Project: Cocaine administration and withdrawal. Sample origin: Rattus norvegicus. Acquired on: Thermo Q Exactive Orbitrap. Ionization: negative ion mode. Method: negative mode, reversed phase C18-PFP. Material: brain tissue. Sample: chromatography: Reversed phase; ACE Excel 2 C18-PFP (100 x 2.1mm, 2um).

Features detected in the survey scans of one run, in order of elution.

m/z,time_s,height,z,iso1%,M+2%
806.4,349,9.6e3,-,-,-
934.4,349,9.5e3,-,-,-
949.1,349,9.2e3,1,60,-
973.9,349,8.6e3,-,-,-
500.1,349,6.0e3,-,-,-
819.5,349,4.2e4,-,-,-
903.6,349,2.3e4,1,78,-
361.4,349,2.1e4,-,-,-
939.0,349,1.9e4,1,70,-
728.6,349,1.2e4,-,-,-
968.2,349,1.1e4,-,-,-
987.1,349,1.1e4,-,-,-
978.4,349,1.0e4,-,-,-
794.5,349,9.8e3,-,-,-
913.4,349,9.6e3,-,-,-
614.3,349,9.0e3,-,-,-
840.9,349,7.8e3,-,-,-
814.9,349,5.3e3,-,-,-
631.4,349,3.6e4,-,-,-
900.3,349,2.7e4,-,-,-
782.4,349,2.2e4,-,-,-
649.6,349,1.9e4,-,-,-
972.5,349,1.4e4,1,51,-
853.5,349,1.3e4,-,-,-
930.8,349,1.1e4,-,-,-
780.3,349,9.6e3,-,-,-
953.7,349,9.0e3,-,-,-
988.9,349,7.1e3,-,-,-
629.9,350,5.0e4,-,-,-
880.7,350,1.6e4,-,-,-
653.2,350,1.4e4,-,-,-
651.7,350,1.3e4,-,-,-
95.1,350,1.2e4,-,-,-
708.8,350,1.1e4,-,-,-
914.6,350,1.1e4,-,-,-
926.9,350,1.0e4,-,-,-
744.6,350,1.0e4,-,-,-
804.2,350,7.8e3,-,-,-
215.2,350,7.0e3,-,-,-
994.0,350,6.6e3,-,-,-
116.1,350,6.3e3,-,-,-
165.1,350,5.6e3,-,-,-
881.5,350,4.4e4,-,-,-
672.7,350,3.4e4,-,-,-
872.3,350,3.2e4,-,-,-
379.3,350,3.0e4,-,-,-
956.5,350,2.9e4,-,-,-
898.1,350,2.7e4,-,-,-
897.1,350,2.2e4,-,-,-
941.9,350,2.1e4,-,-,-
348.4,350,2.0e4,-,-,-
944.1,350,1.8e4,-,-,-
869.8,350,1.7e4,-,-,-
380.5,350,1.7e4,-,-,-
713.6,350,1.7e4,-,-,-
731.6,350,1.3e4,-,-,-
480.6,350,1.2e4,-,-,-
730.9,350,1.2e4,-,-,-
745.7,350,1.1e4,-,-,-
932.1,350,1.1e4,-,-,-
998.4,350,1.1e4,-,-,-
947.5,350,1.0e4,-,-,-
563.4,350,1.0e4,-,-,-
969.3,350,9.1e3,-,-,-
362.4,350,8.9e3,-,-,-
670.8,350,8.7e3,-,-,-
287.4,350,5.9e3,-,-,-
743.7,350,5.2e3,-,-,-
368.4,351,4.5e4,-,-,-
901.8,351,4.4e4,-,-,-
890.3,351,3.9e4,-,-,-
847.0,351,3.4e4,-,-,-
894.8,351,2.9e4,-,-,-
899.3,351,2.5e4,-,-,-
811.6,351,2.3e4,-,-,-
443.4,351,2.2e4,-,-,-
411.3,351,2.1e4,-,-,-
807.5,351,2.0e4,-,-,-
912.2,351,1.8e4,-,-,-
879.4,351,1.6e4,-,-,-
919.2,351,1.6e4,1,63,-
683.2,351,1.5e4,1,59,-
930.4,351,1.4e4,-,-,-
977.9,351,1.2e4,-,-,-
883.6,351,1.1e4,-,-,-
964.9,351,1.1e4,-,-,-
654.7,351,8.9e3,-,-,-
508.5,351,7.9e3,-,-,-
155.1,351,7.3e3,-,-,-
343.2,351,6.7e3,-,-,-
836.4,351,3.2e4,-,-,-
571.0,351,3.1e4,1,22,-
639.9,351,2.8e4,-,-,-
897.4,351,2.6e4,-,-,-
785.8,351,2.4e4,-,-,-
905.5,351,1.8e4,-,-,-
904.2,351,1.6e4,-,-,-
935.3,351,1.6e4,-,-,-
952.9,351,1.6e4,-,-,-
775.8,351,1.3e4,1,71,-
540.3,351,1.1e4,-,-,-
933.8,351,1.0e4,-,-,-
686.6,351,1.0e4,-,-,-
635.5,351,9.8e3,-,-,-
922.3,351,6.4e3,-,-,-
975.0,351,6.0e3,-,-,-
886.4,351,3.1e4,-,-,-
475.4,351,2.2e4,-,-,-
905.3,351,2.1e4,-,-,-
796.6,351,1.7e4,1,56,-
700.5,351,8.2e3,-,-,-
983.1,351,5.9e3,-,-,-
864.4,352,4.1e4,-,-,-
687.7,352,1.4e4,-,-,-
265.3,352,1.3e4,-,-,-
747.5,352,1.3e4,-,-,-
596.5,352,1.1e4,-,-,-
438.4,352,7.5e3,-,-,-
708.3,352,6.8e3,-,-,-
954.8,352,6.0e3,-,-,-
882.6,352,2.9e4,-,-,-
918.8,352,1.8e4,-,-,-
788.6,352,1.8e4,-,-,-
712.7,352,1.6e4,-,-,-
594.1,352,1.4e4,-,-,-
828.7,352,1.4e4,-,-,-
452.5,352,1.2e4,-,-,-
928.9,352,1.0e4,-,-,-
715.5,352,9.0e3,-,-,-
197.1,352,8.4e3,-,-,-
997.9,352,7.3e3,-,-,-
744.2,352,7.0e3,-,-,-
891.3,353,3.2e4,1,59,-
958.3,353,2.4e4,-,-,-
423.4,353,2.1e4,-,-,-
870.3,353,1.8e4,-,-,-
916.4,353,1.7e4,-,-,-
101.0,353,1.6e4,-,-,-
959.0,353,1.6e4,-,-,-
959.6,353,1.3e4,1,90,-
970.1,353,1.1e4,-,-,-
952.8,353,1.1e4,-,-,-
804.8,353,8.9e3,-,-,-
699.5,353,8.7e3,-,-,-
949.6,353,8.0e3,-,-,-
616.1,353,6.8e3,-,-,-
643.2,353,2.8e4,-,-,-
870.5,353,2.5e4,-,-,-
689.8,353,2.3e4,-,-,-
416.3,353,2.0e4,-,-,-
185.1,353,2.0e4,-,-,-
914.5,353,1.9e4,-,-,-
668.3,353,1.7e4,-,-,-
933.0,353,1.7e4,-,-,-
925.7,353,1.3e4,-,-,-
637.6,353,1.1e4,-,-,-
999.0,353,9.7e3,1,85,-
636.6,353,8.2e3,-,-,-
398.6,353,6.1e3,-,-,-
638.8,354,4.6e4,-,-,-
492.4,354,4.4e4,1,43,-
923.6,354,2.2e4,1,54,-
360.3,354,2.0e4,-,-,-
590.3,354,1.8e4,-,-,-
791.6,354,1.8e4,-,-,-
199.1,354,1.6e4,-,-,-
938.0,354,1.6e4,-,-,-
892.7,354,1.3e4,-,-,-
679.5,354,1.3e4,-,-,-
963.3,354,1.1e4,-,-,-
843.8,354,1.1e4,-,-,-
758.4,354,7.6e3,-,-,-
823.4,354,7.5e3,-,-,-
839.3,354,6.8e3,-,-,-
867.3,354,6.3e3,-,-,-
627.5,354,5.9e3,-,-,-
243.1,354,5.7e3,-,-,-
620.0,354,5.5e4,-,-,-
369.3,354,5.2e4,-,-,-
846.6,354,3.3e4,-,-,-
325.3,354,2.9e4,-,-,-
960.0,354,2.0e4,-,-,-
638.5,354,1.7e4,-,-,-
909.3,354,1.5e4,-,-,-
743.6,354,1.0e4,-,-,-
657.4,354,1.0e4,-,-,-
261.2,354,5.2e3,-,-,-
655.1,354,2.8e4,1,35,-
885.1,354,2.3e4,-,-,-
401.9,354,2.1e4,-,-,-
169.1,354,1.5e4,-,-,-
691.0,354,1.3e4,-,-,-
466.4,354,1.1e4,-,-,-
618.8,354,9.9e3,-,-,-
977.3,354,9.4e3,-,-,-
203.1,354,8.3e3,-,-,-
324.6,354,7.2e3,-,-,-
642.1,354,5.9e3,-,-,-
450.2,354,5.3e3,-,-,-
794.6,354,5.2e3,-,-,-
847.7,355,3.8e4,-,-,-
595.2,355,3.4e4,-,-,-
883.0,355,2.4e4,-,-,-
606.8,355,2.1e4,-,-,-
946.9,355,1.8e4,-,-,-
852.5,355,1.7e4,1,65,-
747.3,355,1.6e4,-,-,-
771.1,355,1.2e4,1,34,-
945.2,355,1.2e4,-,-,-
803.7,355,1.1e4,-,-,-
631.6,355,9.7e3,-,-,-
158.1,355,9.0e3,-,-,-
969.0,355,8.1e3,-,-,-
921.7,355,6.9e3,-,-,-
745.6,355,6.4e3,-,-,-
995.7,355,6.1e3,-,-,-
566.3,355,4.6e4,1,41,-
665.6,355,4.5e4,-,-,-
435.3,355,3.9e4,-,-,-
299.2,355,3.6e4,-,-,-
603.8,355,3.1e4,-,-,-
462.4,355,2.9e4,1,38,22
957.7,355,2.3e4,-,-,-
926.4,355,1.4e4,-,-,-
667.9,355,1.1e4,-,-,-
729.5,355,1.1e4,-,-,-
981.4,355,1.0e4,1,81,-
755.5,355,9.3e3,-,-,-
856.4,355,8.8e3,-,-,-
802.7,355,8.7e3,-,-,-
734.5,355,8.5e3,-,-,-
749.6,355,8.3e3,-,-,-
742.8,355,7.9e3,-,-,-
575.4,355,7.8e3,-,-,-
934.5,355,6.8e3,-,-,-
439.4,355,6.6e3,-,-,-
653.8,355,5.9e3,-,-,-
537.8,355,5.9e3,-,-,-
595.4,356,5.0e4,-,-,-
368.4,356,3.5e4,-,-,-
404.4,356,2.4e4,-,-,-
422.8,356,1.8e4,-,-,-
382.6,356,1.7e4,-,-,-
812.6,356,1.6e4,-,-,-
865.1,356,1.3e4,-,-,-
983.6,356,1.3e4,-,-,-
449.4,356,1.0e4,-,-,-
893.9,356,9.6e3,-,-,-
746.4,356,8.4e3,-,-,-
920.7,356,6.0e3,-,-,-
793.6,356,1.4e4,-,-,-
390.1,356,1.2e4,-,-,-
349.2,356,8.8e3,-,-,-
987.8,356,8.7e3,-,-,-
937.1,356,8.6e3,-,-,-
686.7,356,7.8e3,-,-,-
902.3,356,5.0e4,-,-,-
891.3,356,3.9e4,-,-,-
639.9,356,3.4e4,-,-,-
499.9,356,2.9e4,1,41,-
945.8,356,2.3e4,-,-,-
315.2,356,2.3e4,-,-,-
429.2,356,2.0e4,-,-,-
988.8,356,1.9e4,1,66,-
605.8,356,1.5e4,-,-,-
686.2,356,1.2e4,-,-,-
701.0,356,1.2e4,-,-,-
716.5,356,1.1e4,-,-,-
764.1,356,1.1e4,-,-,-
431.5,356,1.0e4,-,-,-
976.2,356,8.8e3,-,-,-
477.3,356,6.2e3,-,-,-
781.7,356,5.8e3,-,-,-
740.8,356,5.1e3,-,-,-
862.3,357,5.3e4,-,-,-
577.8,357,4.2e4,-,-,-
895.0,357,3.6e4,1,75,-
297.3,357,2.9e4,-,-,-
530.3,357,2.7e4,1,26,-
399.1,357,1.7e4,-,-,-
938.7,357,1.5e4,-,-,-
591.4,357,1.4e4,-,-,-
507.5,357,1.2e4,-,-,-
972.2,357,1.2e4,-,-,-
572.9,357,1.1e4,-,-,-
522.4,357,1.0e4,-,-,-
683.6,357,1.0e4,-,-,-
494.5,357,9.9e3,-,-,-
428.6,357,9.1e3,-,-,-
532.4,357,9.0e3,-,-,-
616.8,357,8.9e3,-,-,-
813.4,357,8.2e3,-,-,-
615.5,357,6.9e3,-,-,-
826.5,357,3.2e4,-,-,-
339.4,357,2.7e4,-,-,-
443.5,357,2.3e4,-,-,-
710.0,357,1.7e4,-,-,-
323.3,357,1.6e4,-,-,-
910.1,357,1.4e4,-,-,-
930.6,357,1.4e4,-,-,-
486.0,357,1.3e4,-,-,-
461.5,357,1.3e4,-,-,-
912.2,357,1.3e4,-,-,-
784.8,357,1.3e4,1,51,-
940.5,357,1.1e4,-,-,-
579.1,357,9.6e3,-,-,-
514.7,357,7.7e3,-,-,-
679.9,357,7.6e3,-,-,-
613.9,357,6.5e3,-,-,-
432.5,358,5.0e4,-,-,-
639.3,358,3.2e4,-,-,-
541.4,358,2.1e4,-,-,-
917.9,358,2.1e4,1,64,-
805.7,358,9.0e3,-,-,-
992.0,358,8.9e3,-,-,-
824.0,358,8.2e3,-,-,-
179.1,358,7.6e3,-,-,-
994.1,358,7.2e3,-,-,-
609.5,358,6.5e3,-,-,-
251.1,358,5.5e3,-,-,-
233.3,358,5.2e3,-,-,-
869.4,358,2.0e4,-,-,-
865.4,358,1.6e4,-,-,-
912.9,358,1.6e4,-,-,-
607.5,358,1.6e4,-,-,-
936.1,358,1.5e4,-,-,-
942.9,358,1.2e4,-,-,-
219.3,358,1.2e4,-,-,-
977.0,358,1.1e4,-,-,-
501.4,358,1.1e4,-,-,-
373.5,358,1.1e4,-,-,-
542.0,358,1.0e4,-,-,-
880.3,358,9.1e3,-,-,-
906.5,358,8.4e3,-,-,-
908.9,358,7.9e3,-,-,-
877.3,358,4.9e4,-,-,-
732.4,358,3.5e4,-,-,-
742.4,358,2.4e4,1,45,-
633.7,358,2.1e4,-,-,-
313.3,358,1.2e4,-,-,-
952.1,358,8.3e3,-,-,-
699.6,358,5.1e3,-,-,-
404.7,359,5.0e4,-,-,-
916.1,359,3.2e4,-,-,-
374.4,359,3.2e4,-,-,-
710.4,359,3.1e4,1,70,-
884.4,359,2.8e4,-,-,-
173.0,359,2.7e4,-,-,-
473.3,359,2.7e4,-,-,-
135.0,359,2.7e4,-,-,-
171.2,359,2.0e4,-,-,-
184.1,359,1.9e4,-,-,-
502.8,359,1.8e4,-,-,-
923.5,359,1.8e4,-,-,-
637.5,359,1.7e4,-,-,-
213.2,359,1.7e4,-,-,-
85.0,359,1.6e4,-,-,-
274.3,359,1.5e4,-,-,-
837.5,359,1.5e4,-,-,-
702.6,359,1.4e4,-,-,-
947.9,359,1.3e4,-,-,-
986.9,359,1.2e4,-,-,-
228.8,359,9.7e3,-,-,-
189.2,359,9.4e3,-,-,-
750.7,359,8.9e3,-,-,-
741.8,359,8.5e3,-,-,-
737.5,359,7.9e3,-,-,-
538.5,359,6.8e3,-,-,-
716.0,359,6.2e3,-,-,-
418.5,359,5.5e4,-,-,-
437.2,359,5.4e4,-,-,-
648.7,359,5.0e4,-,-,-
455.0,359,4.3e4,-,-,-
990.4,359,4.0e4,1,95,-
672.6,359,3.8e4,-,-,-
901.1,359,3.4e4,-,-,-
424.1,359,3.4e4,-,-,-
957.0,359,3.2e4,-,-,-
349.1,359,3.1e4,1,34,-
774.7,359,3.0e4,1,45,-
688.7,359,2.9e4,-,-,-
706.3,359,2.8e4,-,-,-
914.0,359,2.8e4,1,73,-
903.9,359,2.6e4,-,-,-
438.3,359,2.6e4,-,-,-
677.2,359,2.6e4,1,64,-
478.5,359,2.4e4,-,-,-
441.2,359,2.3e4,-,-,-
691.3,359,2.3e4,-,-,-
772.8,359,2.2e4,-,-,-
789.9,359,2.1e4,-,-,-
245.3,359,1.7e4,-,-,-
927.1,359,1.6e4,-,-,-
628.4,359,1.6e4,-,-,-
971.3,359,1.5e4,-,-,-
764.6,359,1.3e4,-,-,-
744.7,359,1.1e4,-,-,-
383.3,359,1.1e4,-,-,-
695.6,359,1.1e4,-,-,-
929.8,359,1.0e4,-,-,-
